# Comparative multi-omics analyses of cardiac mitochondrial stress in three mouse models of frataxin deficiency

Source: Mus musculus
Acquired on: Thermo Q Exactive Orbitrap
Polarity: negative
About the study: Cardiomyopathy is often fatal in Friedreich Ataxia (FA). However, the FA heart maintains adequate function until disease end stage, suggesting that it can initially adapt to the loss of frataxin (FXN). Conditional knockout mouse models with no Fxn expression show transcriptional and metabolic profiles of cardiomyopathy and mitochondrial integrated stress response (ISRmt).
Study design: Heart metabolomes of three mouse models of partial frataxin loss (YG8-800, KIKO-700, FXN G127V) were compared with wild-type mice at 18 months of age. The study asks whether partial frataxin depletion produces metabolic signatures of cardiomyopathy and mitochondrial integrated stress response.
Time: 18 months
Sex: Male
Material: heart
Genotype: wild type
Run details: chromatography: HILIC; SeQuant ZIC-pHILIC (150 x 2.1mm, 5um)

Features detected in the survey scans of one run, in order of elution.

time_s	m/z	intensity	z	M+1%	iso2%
622	279.053	7.9e4	-	-	-
622	149.061	5.8e4	-	-	-
622	646.048	5.4e4	-	-	-
622	316.034	5.3e4	-	-	-
622	199.170	3.9e4	-	-	-
622	113.061	3.6e4	-	-	-
623	112.083	4.4e4	-	-	-
623	87.045	3.1e4	-	-	-
623	148.040	2.9e4	-	-	-
624	281.996	1.3e5	-	-	-
624	346.989	6.6e4	-	-	-
624	126.056	3.9e4	-	-	-
625	221.066	4.6e4	-	-	-
626	331.012	2.4e4	-	-	-
628	125.998	1.1e5	-	-	-
628	89.026	9.3e4	-	-	-
628	94.990	7.5e4	-	-	-
628	138.056	6.8e4	-	-	-
629	813.085	1.5e5	-	-	-
630	877.092	1.4e5	-	-	-
630	83.234	4.3e4	-	-	-
630	252.015	2.8e4	-	-	-
631	128.007	1.3e5	-	-	-
631	521.033	1.2e5	-	-	-
631	97.125	3.0e4	-	-	-
631	83.233	2.7e4	-	-	-
632	938.100	1.0e5	2	88	-
632	124.343	8.2e4	-	-	-
632	171.020	8.1e4	-	-	-
632	128.002	8.0e4	-	-	-
632	290.088	4.0e4	-	-	-
632	771.061	2.5e4	-	-	-
633	125.998	1.5e5	-	-	-
633	123.673	1.4e5	-	-	-
633	253.013	1.1e5	-	-	-
633	249.124	1.1e5	-	-	-
633	81.953	1.0e5	-	-	-
633	376.032	8.7e4	-	-	-
633	503.043	8.6e4	-	-	-
633	98.036	8.5e4	-	-	-
633	266.019	8.0e4	-	-	-
633	139.003	6.8e4	-	-	-
633	122.033	6.8e4	-	-	-
635	248.920	8.0e4	-	-	-
635	93.972	7.8e4	-	-	-
635	753.073	6.4e4	-	-	-
635	249.128	6.2e4	-	-	-
636	291.131	1.4e5	-	-	-
636	999.607	8.9e4	-	-	-
636	173.082	7.7e4	-	-	-
636	101.072	7.6e4	-	-	-
636	507.088	2.7e4	-	-	-
636	97.125	1.8e4	-	-	-
637	415.102	1.2e5	-	-	-
637	128.046	6.0e4	-	-	-
637	118.041	4.9e4	-	-	-
637	272.072	2.7e4	-	-	-
638	140.035	1.4e5	-	-	-
638	214.048	1.3e5	-	-	-
638	128.055	1.0e5	-	-	-
638	382.074	6.2e4	-	-	-
638	168.030	6.1e4	-	-	-
638	107.025	5.1e4	-	-	-
638	572.079	5.0e4	-	-	-
638	273.000	4.9e4	-	-	-
638	165.067	4.8e4	-	-	-
638	113.026	2.1e4	-	-	-
639	145.069	1.5e5	-	-	-
639	292.058	1.1e5	-	-	-
639	167.046	6.6e4	-	-	-
639	165.030	6.0e4	-	-	-
639	115.051	4.5e4	-	-	-
639	166.014	4.0e4	-	-	-
641	227.065	8.4e4	-	-	-
641	99.020	5.7e4	-	-	-
641	138.056	4.6e4	-	-	-
641	433.113	4.1e4	-	-	-
641	303.051	3.9e4	-	-	-
641	151.061	3.7e4	-	-	-
641	233.030	3.7e4	-	-	-
641	131.090	3.6e4	-	-	-
642	116.929	4.8e4	-	-	-
642	148.043	3.7e4	-	-	-
642	146.013	3.0e4	-	-	-
642	163.003	2.8e4	-	-	-
643	343.124	1.2e5	-	-	-
643	128.040	6.8e4	-	-	-
643	128.030	6.7e4	-	-	-
643	646.048	5.4e4	-	-	-
643	771.060	5.1e4	-	-	-
643	140.046	5.0e4	-	-	-
643	129.032	4.5e4	-	-	-
643	896.074	3.9e4	-	-	-
643	139.040	3.7e4	-	-	-
643	113.061	3.2e4	-	-	-
643	203.022	3.2e4	-	-	-
643	396.006	2.7e4	-	-	-
644	150.042	4.2e4	-	-	-
644	180.066	4.1e4	-	-	-
644	101.036	3.9e4	-	-	-
644	188.056	3.5e4	-	-	-
644	89.046	3.4e4	-	-	-
644	151.998	3.0e4	-	-	-
644	218.006	2.9e4	-	-	-
644	253.093	2.9e4	-	-	-
644	204.030	1.9e4	-	-	-
645	432.129	9.6e4	-	-	-
645	312.999	5.0e4	-	-	-
645	254.015	3.9e4	-	-	-
645	270.101	3.4e4	-	-	-
645	174.992	3.2e4	-	-	-
645	150.001	3.1e4	-	-	-
645	190.026	2.7e4	-	-	-
645	151.026	2.6e4	-	-	-
645	181.091	2.2e4	-	-	-
645	148.015	2.0e4	-	-	-
647	912.130	1.5e5	1	26	-
647	183.035	8.2e4	-	-	-
647	184.061	6.6e4	-	-	-
647	140.071	5.1e4	-	-	-
647	294.993	4.8e4	-	-	-
647	134.897	3.9e4	-	-	-
647	254.034	3.7e4	-	-	-
647	202.026	3.3e4	-	-	-
647	156.991	2.8e4	-	-	-
647	256.236	2.7e4	-	-	-
647	168.066	1.9e4	-	-	-
648	308.099	1.4e5	-	-	-
648	122.976	8.2e4	-	-	-
648	128.031	5.9e4	-	-	-
648	103.004	5.7e4	-	-	-
648	89.027	5.5e4	-	-	-
648	140.986	5.4e4	-	-	-
648	100.961	2.6e4	-	-	-
649	809.097	1.0e5	-	-	-
649	110.976	8.7e4	-	-	-
649	466.123	7.4e4	-	-	-
649	245.114	6.5e4	-	-	-
649	228.009	5.9e4	-	-	-
649	406.120	5.6e4	-	-	-
649	131.050	5.5e4	-	-	-
649	80.965	5.4e4	-	-	-
649	297.972	5.1e4	-	-	-
649	131.053	4.1e4	-	-	-
649	934.110	3.8e4	-	-	-
649	245.043	3.6e4	-	-	-
649	121.040	3.3e4	-	-	-
649	160.061	2.9e4	-	-	-
649	87.045	2.4e4	-	-	-
650	73.570	1.1e5	-	-	-
650	228.000	7.1e4	-	-	-
650	132.043	6.9e4	-	-	-
650	425.568	6.7e4	-	-	-
650	183.963	5.1e4	-	-	-
650	210.983	5.1e4	-	-	-
650	256.050	4.9e4	-	-	-
650	263.035	4.5e4	-	-	-
650	73.569	4.4e4	-	-	-
650	160.025	3.4e4	-	-	-
650	300.085	3.0e4	-	-	-
650	201.077	2.8e4	-	-	-
650	137.940	2.4e4	-	-	-
651	993.654	1.5e5	2	90	-
651	75.028	1.3e5	-	-	-
651	142.998	1.1e5	-	-	-
651	423.050	6.2e4	-	-	-
651	204.015	5.1e4	-	-	-
651	74.027	3.7e4	-	-	-
651	678.095	3.5e4	-	-	-
651	189.004	3.3e4	-	-	-
651	217.083	2.8e4	-	-	-
653	662.602	1.5e5	-	-	-
653	300.039	1.4e5	-	-	-
653	95.025	1.2e5	-	-	-
653	215.033	1.0e5	-	-	-
653	264.109	9.0e4	-	-	-
653	169.020	8.1e4	-	-	-
653	112.015	6.4e4	-	-	-
653	77.567	6.0e4	-	-	-
653	258.065	6.0e4	-	-	-
653	343.091	4.8e4	-	-	-
653	216.087	4.7e4	-	-	-
653	143.046	4.4e4	-	-	-
653	154.993	4.4e4	-	-	-
653	206.030	4.4e4	-	-	-
653	152.936	3.6e4	-	-	-
653	347.075	3.5e4	-	-	-
653	76.029	3.4e4	-	-	-
653	144.870	3.3e4	-	-	-
653	97.973	2.6e4	-	-	-
654	348.087	1.4e5	-	-	-
654	72.993	1.2e5	-	-	-
654	202.978	1.1e5	-	-	-
654	192.958	1.0e5	-	-	-
654	130.023	1.0e5	-	-	-
654	127.999	7.5e4	-	-	-
654	168.914	7.5e4	-	-	-
654	425.049	6.1e4	-	-	-
654	168.836	5.9e4	-	-	-
654	210.972	5.6e4	-	-	-
654	244.023	5.3e4	-	-	-
654	212.970	5.3e4	-	-	-
654	260.089	5.1e4	-	-	-
654	216.993	4.8e4	-	-	-
654	211.931	4.5e4	-	-	-
654	174.947	4.4e4	-	-	-
654	273.101	4.4e4	-	-	-
654	188.093	3.9e4	-	-	-
654	130.062	3.9e4	-	-	-
654	404.104	3.7e4	-	-	-
654	91.004	3.3e4	-	-	-
654	189.077	3.2e4	-	-	-
654	362.103	2.8e4	-	-	-
654	75.022	2.8e4	-	-	-
654	243.098	2.6e4	-	-	-
654	158.040	2.5e4	-	-	-
655	137.986	1.5e5	-	-	-
655	161.057	1.5e5	-	-	-
655	226.012	1.5e5	-	-	-
655	350.114	1.3e5	-	-	-
655	94.990	1.1e5	-	-	-
655	237.124	1.1e5	-	-	-
655	132.954	1.0e5	-	-	-
655	252.884	9.7e4	-	-	-
655	254.882	8.9e4	-	-	-
655	282.065	8.5e4	-	-	-
655	170.833	8.2e4	-	-	-
655	132.030	7.4e4	-	-	-
655	339.063	6.5e4	-	-	-
655	302.055	6.2e4	-	-	-
655	277.051	5.9e4	-	-	-
655	170.911	5.8e4	-	-	-
655	877.157	5.5e4	-	-	-
655	162.041	4.7e4	-	-	-
655	116.046	4.5e4	-	-	-
655	187.072	3.7e4	-	-	-
655	185.012	3.3e4	-	-	-
655	172.061	2.9e4	-	-	-
655	154.934	2.7e4	-	-	-
655	128.073	2.6e4	-	-	-
655	118.969	2.4e4	-	-	-
656	152.996	1.5e5	-	-	-
656	148.061	1.3e5	-	-	-
656	152.872	9.0e4	-	-	-
656	170.997	8.3e4	-	-	-
656	209.934	7.7e4	-	-	-
656	318.042	7.5e4	-	-	-
656	176.056	7.1e4	-	-	-
656	154.869	6.8e4	-	-	-
656	190.035	6.3e4	-	-	-
656	300.120	5.1e4	-	-	-
656	121.040	4.2e4	-	-	-
656	217.030	4.1e4	-	-	-
656	357.141	4.0e4	-	-	-
656	259.093	3.6e4	-	-	-
656	330.130	2.8e4	-	-	-
656	196.986	2.7e4	-	-	-
657	92.928	1.3e5	-	-	-
657	214.996	1.2e5	-	-	-
657	321.130	1.1e5	-	-	-
657	94.925	9.8e4	-	-	-
657	174.041	7.2e4	-	-	-
657	156.043	7.0e4	-	-	-
657	137.892	5.7e4	-	-	-
657	89.021	5.3e4	-	-	-
657	154.026	4.8e4	-	-	-
657	130.014	4.6e4	-	-	-
657	246.057	4.5e4	-	-	-
657	209.067	4.0e4	-	-	-
657	272.007	3.7e4	-	-	-
657	132.946	3.6e4	-	-	-
657	229.997	2.9e4	-	-	-
657	88.012	2.8e4	-	-	-
657	130.998	2.4e4	-	-	-
659	423.033	1.2e5	-	-	-
659	231.098	1.0e5	-	-	-
659	127.999	9.2e4	-	-	-
659	132.868	8.0e4	-	-	-
659	299.103	5.9e4	-	-	-
659	140.012	5.9e4	-	-	-
659	327.086	4.7e4	-	-	-
659	172.830	4.6e4	-	-	-
659	162.077	4.4e4	-	-	-
659	183.006	4.0e4	-	-	-
659	104.032	3.2e4	-	-	-
659	197.808	3.2e4	-	-	-
659	200.056	2.9e4	-	-	-
660	212.062	1.6e5	-	-	-
660	421.035	1.3e5	-	-	-
660	132.900	7.6e4	-	-	-
660	116.972	7.0e4	-	-	-
660	198.008	5.7e4	-	-	-
660	176.981	4.3e4	-	-	-
660	193.035	3.8e4	-	-	-
660	144.006	3.8e4	-	-	-
660	179.020	3.5e4	-	-	-
660	104.039	3.1e4	-	-	-
660	139.999	3.0e4	-	-	-
660	133.041	2.9e4	-	-	-
660	332.058	2.6e4	-	-	-
661	281.027	1.2e5	-	-	-
661	406.011	1.0e5	-	-	-
661	688.171	8.9e4	-	-	-
661	343.082	8.4e4	-	-	-
661	686.098	6.7e4	-	-	-
661	121.041	4.6e4	-	-	-
661	232.046	3.7e4	-	-	-
661	414.118	3.6e4	-	-	-
662	715.100	1.5e5	1	31	-
662	409.051	8.3e4	-	-	-
662	753.085	6.1e4	-	-	-
662	270.946	5.8e4	-	-	-
662	272.944	4.5e4	-	-	-
662	436.051	4.2e4	-	-	-
662	113.061	3.9e4	-	-	-
664	272.045	1.4e5	-	-	-
664	444.033	1.4e5	-	-	-
664	384.030	6.1e4	-	-	-
664	172.061	4.1e4	-	-	-
664	179.997	4.1e4	-	-	-
664	128.046	3.7e4	-	-	-
664	194.955	3.6e4	-	-	-
664	202.072	3.3e4	-	-	-
664	512.103	3.0e4	-	-	-
665	556.093	1.2e5	-	-	-
665	72.009	1.0e5	-	-	-
665	693.180	3.5e4	-	-	-
665	106.039	3.2e4	-	-	-
666	128.031	4.5e4	-	-	-
666	153.055	3.0e4	-	-	-
666	405.017	2.8e4	-	-	-
666	301.033	2.7e4	-	-	-
666	163.061	2.7e4	-	-	-
666	108.996	1.3e4	-	-	-
667	78.958	1.5e5	-	-	-
667	73.793	1.1e5	-	-	-
667	78.957	8.5e4	-	-	-
667	73.905	5.6e4	-	-	-
667	141.019	5.1e4	-	-	-
667	115.015	4.7e4	-	-	-
667	664.059	4.6e4	-	-	-
667	77.128	4.5e4	-	-	-
667	234.098	3.2e4	-	-	-
667	256.236	2.4e4	-	-	-
668	77.015	1.0e5	-	-	-
668	542.114	6.2e4	-	-	-
668	189.030	5.5e4	-	-	-
668	175.085	3.8e4	-	-	-
668	163.003	2.9e4	-	-	-
668	201.113	2.7e4	-	-	-
668	284.267	2.5e4	-	-	-
670	249.055	6.5e4	-	-	-
670	207.008	3.0e4	-	-	-
670	145.041	2.3e4	-	-	-
670	428.046	1.5e4	-	-	-
671	332.045	8.8e4	-	-	-
671	504.045	6.2e4	-	-	-
671	179.045	5.8e4	-	-	-
671	356.103	4.3e4	-	-	-
671	220.032	3.7e4	-	-	-
671	185.118	3.3e4	-	-	-
671	131.054	2.5e4	-	-	-
672	218.035	9.3e4	-	-	-
672	876.183	8.8e4	-	-	-
672	227.201	5.3e4	-	-	-
672	178.050	5.0e4	-	-	-
672	83.025	4.5e4	-	-	-
672	257.176	4.1e4	-	-	-
672	112.023	3.8e4	-	-	-
672	401.130	3.7e4	-	-	-
672	980.184	3.5e4	-	-	-
672	158.127	2.8e4	-	-	-
673	228.064	1.5e5	-	-	-
673	341.109	6.5e4	-	-	-
673	153.067	2.6e4	-	-	-
673	148.023	2.1e4	-	-	-
674	142.014	4.6e4	-	-	-
674	724.176	3.4e4	-	-	-
674	112.055	3.1e4	-	-	-
674	169.050	3.0e4	-	-	-
674	182.009	2.5e4	-	-	-
674	386.002	2.4e4	-	-	-
674	294.029	2.0e4	-	-	-
675	72.574	6.6e4	-	-	-
675	203.023	4.8e4	-	-	-
675	121.041	3.6e4	-	-	-
675	163.051	3.1e4	-	-	-
675	72.573	2.9e4	-	-	-
675	175.051	2.8e4	-	-	-
675	122.985	2.8e4	-	-	-
675	177.048	2.4e4	-	-	-
675	191.035	2.2e4	-	-	-
675	205.035	2.1e4	-	-	-
677	836.204	5.2e4	-	-	-
677	285.022	3.0e4	-	-	-
677	202.026	3.0e4	-	-	-
677	125.900	2.6e4	-	-	-
677	116.043	2.5e4	-	-	-
677	114.030	2.4e4	-	-	-
678	489.142	5.8e4	-	-	-
